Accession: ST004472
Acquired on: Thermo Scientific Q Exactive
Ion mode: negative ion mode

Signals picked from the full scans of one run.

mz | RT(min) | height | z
274.025 | 13.65 | 1.4e5 | -
143.046 | 13.65 | 1.2e5 | -
386.033 | 13.67 | 8.0e5 | -
288.066 | 13.67 | 5.7e5 | -
168.027 | 13.67 | 3.8e5 | -
563.178 | 13.67 | 2.7e5 | -
293.099 | 13.67 | 2.4e5 | -
267.072 | 13.67 | 2.4e5 | -
102.023 | 13.67 | 2.2e5 | -
228.036 | 13.67 | 1.6e5 | -
228.099 | 13.67 | 1.5e5 | -
114.963 | 13.67 | 1.4e5 | -
260.088 | 13.67 | 1.1e5 | -
491.085 | 13.70 | 9.0e5 | 1
72.993 | 13.70 | 7.5e5 | -
651.115 | 13.70 | 6.6e5 | 1
147.043 | 13.70 | 5.8e5 | -
521.131 | 13.70 | 4.2e5 | 1
403.148 | 13.70 | 4.1e5 | -
104.002 | 13.70 | 3.6e5 | -
306.240 | 13.70 | 2.9e5 | -
766.107 | 13.70 | 2.8e5 | -
330.071 | 13.70 | 2.8e5 | -
254.078 | 13.70 | 2.7e5 | -
129.067 | 13.70 | 2.6e5 | -
228.049 | 13.70 | 2.4e5 | -
127.989 | 13.70 | 2.3e5 | -
455.097 | 13.70 | 1.6e5 | -
226.102 | 13.70 | 1.5e5 | -
210.088 | 13.70 | 1.4e5 | -
289.177 | 13.70 | 1.3e5 | -
289.044 | 13.73 | 6.5e5 | -
529.040 | 13.73 | 3.5e5 | -
104.070 | 13.73 | 3.3e5 | -
245.114 | 13.73 | 1.8e5 | -
246.098 | 13.73 | 1.2e5 | -
88.988 | 13.73 | 1.1e5 | -
130.051 | 13.75 | 3.5e5 | -
276.108 | 13.75 | 2.7e5 | -
317.039 | 13.75 | 2.5e5 | -
327.000 | 13.75 | 2.5e5 | -
185.999 | 13.75 | 2.0e5 | -
369.010 | 13.75 | 1.9e5 | -
563.123 | 13.75 | 1.8e5 | -
361.138 | 13.75 | 1.5e5 | -
399.057 | 13.75 | 1.3e5 | -
211.012 | 13.75 | 1.2e5 | -
88.040 | 13.77 | 8.2e5 | -
142.051 | 13.77 | 3.0e5 | -
401.528 | 13.77 | 2.3e5 | -
136.088 | 13.77 | 2.1e5 | -
180.078 | 13.77 | 1.8e5 | -
292.072 | 13.77 | 1.7e5 | -
487.030 | 13.77 | 1.4e5 | -
114.019 | 13.77 | 1.4e5 | -
120.012 | 13.80 | 9.9e5 | -
381.988 | 13.80 | 9.2e5 | 1
187.108 | 13.80 | 9.0e5 | -
110.072 | 13.80 | 6.2e5 | -
414.093 | 13.80 | 5.9e5 | 1
442.009 | 13.80 | 5.6e5 | -
243.038 | 13.80 | 5.4e5 | -
155.059 | 13.80 | 3.7e5 | -
379.955 | 13.80 | 3.5e5 | -
137.035 | 13.80 | 3.3e5 | -
106.039 | 13.80 | 2.6e5 | -
288.060 | 13.80 | 2.4e5 | -
119.976 | 13.80 | 2.1e5 | -
478.087 | 13.80 | 2.0e5 | -
336.050 | 13.80 | 1.6e5 | -
512.070 | 13.80 | 1.5e5 | -
203.991 | 13.80 | 1.5e5 | -
105.032 | 13.80 | 1.5e5 | -
357.047 | 13.80 | 1.4e5 | -
335.065 | 13.80 | 1.2e5 | -
95.025 | 13.80 | 1.2e5 | -
281.107 | 13.83 | 6.8e5 | -
261.049 | 13.83 | 4.9e5 | -
230.007 | 13.83 | 4.7e5 | -
410.002 | 13.83 | 4.3e5 | -
297.060 | 13.83 | 4.2e5 | -
224.165 | 13.83 | 3.6e5 | -
295.994 | 13.83 | 3.2e5 | -
479.965 | 13.83 | 3.1e5 | -
268.947 | 13.83 | 3.1e5 | -
379.144 | 13.83 | 3.0e5 | -
204.986 | 13.83 | 2.8e5 | -
337.945 | 13.83 | 2.5e5 | -
577.942 | 13.83 | 1.6e5 | -
341.015 | 13.83 | 1.3e5 | -
396.979 | 13.83 | 1.3e5 | -
435.922 | 13.83 | 1.2e5 | -
367.938 | 13.83 | 1.2e5 | -
168.066 | 13.83 | 1.2e5 | -
258.038 | 13.83 | 1.2e5 | -
359.043 | 13.85 | 6.6e5 | 1
272.065 | 13.85 | 6.5e5 | -
304.115 | 13.85 | 5.7e5 | 1
172.001 | 13.85 | 5.4e5 | 1
112.937 | 13.85 | 4.9e5 | -
365.940 | 13.85 | 4.5e5 | -
299.989 | 13.85 | 3.2e5 | -
397.966 | 13.85 | 3.2e5 | -
169.986 | 13.85 | 3.0e5 | -
263.097 | 13.85 | 2.7e5 | -
370.042 | 13.85 | 2.7e5 | -
353.077 | 13.85 | 1.7e5 | -
495.942 | 13.85 | 1.7e5 | -
285.085 | 13.85 | 1.7e5 | -
507.979 | 13.85 | 1.6e5 | -
203.067 | 13.85 | 1.5e5 | -
154.002 | 13.85 | 1.4e5 | -
352.213 | 13.85 | 1.3e5 | -
239.968 | 13.85 | 1.1e5 | -
252.039 | 13.88 | 8.5e5 | 1
134.943 | 13.88 | 6.8e5 | -
110.985 | 13.88 | 5.4e5 | -
78.959 | 13.88 | 3.7e5 | -
97.977 | 13.88 | 3.0e5 | -
457.020 | 13.88 | 2.4e5 | -
463.916 | 13.88 | 1.6e5 | -
247.093 | 13.88 | 1.5e5 | -
440.047 | 13.88 | 1.3e5 | -
300.193 | 13.88 | 1.1e5 | -
216.028 | 13.91 | 9.7e5 | 1
302.533 | 13.91 | 4.8e5 | -
342.070 | 13.91 | 3.2e5 | -
742.006 | 13.91 | 3.0e5 | -
208.962 | 13.91 | 2.5e5 | -
650.853 | 13.91 | 2.4e5 | -
328.900 | 13.91 | 2.3e5 | -
289.995 | 13.91 | 2.2e5 | -
228.064 | 13.91 | 1.5e5 | -
744.852 | 13.91 | 1.4e5 | -
301.947 | 13.91 | 1.4e5 | -
612.094 | 13.91 | 1.4e5 | -
387.972 | 13.91 | 1.2e5 | -
877.938 | 13.91 | 1.2e5 | -
490.856 | 13.93 | 9.7e5 | 1
346.055 | 13.93 | 9.5e5 | -
550.877 | 13.93 | 9.3e5 | 1
221.030 | 13.93 | 7.6e5 | -
588.833 | 13.93 | 6.5e5 | -
686.810 | 13.93 | 5.9e5 | 1
354.925 | 13.93 | 5.7e5 | -
212.957 | 13.93 | 5.5e5 | -
648.852 | 13.93 | 4.9e5 | -
646.875 | 13.93 | 4.0e5 | -
159.965 | 13.93 | 3.7e5 | -
143.970 | 13.93 | 3.6e5 | -
454.899 | 13.93 | 3.5e5 | -
590.832 | 13.93 | 3.1e5 | -
444.032 | 13.93 | 3.0e5 | -
184.092 | 13.93 | 3.0e5 | -
350.869 | 13.93 | 2.7e5 | -
784.787 | 13.93 | 2.7e5 | -
779.963 | 13.93 | 2.6e5 | -
356.940 | 13.93 | 2.2e5 | -
299.002 | 13.93 | 1.9e5 | -
454.918 | 13.93 | 1.4e5 | -
590.812 | 13.93 | 1.4e5 | -
681.985 | 13.93 | 1.4e5 | -
352.734 | 13.93 | 1.3e5 | -
786.785 | 13.93 | 1.3e5 | -
230.923 | 13.93 | 1.3e5 | -
356.922 | 13.93 | 1.2e5 | -
412.907 | 13.93 | 1.1e5 | -
104.054 | 13.93 | 1.1e5 | -
215.014 | 13.93 | 1.1e5 | -
137.996 | 13.97 | 6.0e5 | -
430.844 | 13.97 | 5.0e5 | -
256.947 | 13.97 | 3.9e5 | -
252.892 | 13.97 | 3.0e5 | -
624.801 | 13.97 | 2.5e5 | -
613.139 | 13.97 | 2.5e5 | -
274.177 | 13.97 | 2.5e5 | -
394.859 | 13.97 | 2.3e5 | -
492.835 | 13.97 | 2.0e5 | -
604.865 | 13.97 | 1.8e5 | -
189.051 | 13.97 | 1.5e5 | -
338.929 | 13.97 | 1.4e5 | -
448.846 | 13.97 | 1.4e5 | -
296.882 | 13.97 | 1.4e5 | -
216.994 | 13.97 | 1.3e5 | -
160.949 | 13.97 | 1.3e5 | -
192.957 | 13.97 | 1.2e5 | -
255.100 | 13.97 | 1.2e5 | -
292.914 | 13.99 | 1.0e6 | -
96.991 | 13.99 | 8.3e5 | -
171.006 | 13.99 | 6.8e5 | -
174.016 | 13.99 | 5.5e5 | -
308.795 | 13.99 | 4.8e5 | -
526.823 | 13.99 | 4.7e5 | -
98.964 | 13.99 | 4.4e5 | -
97.959 | 13.99 | 4.2e5 | -
134.916 | 13.99 | 3.4e5 | -
484.813 | 13.99 | 3.3e5 | -
234.891 | 13.99 | 3.2e5 | -
412.873 | 14.02 | 7.7e5 | -
474.882 | 14.02 | 3.1e5 | -
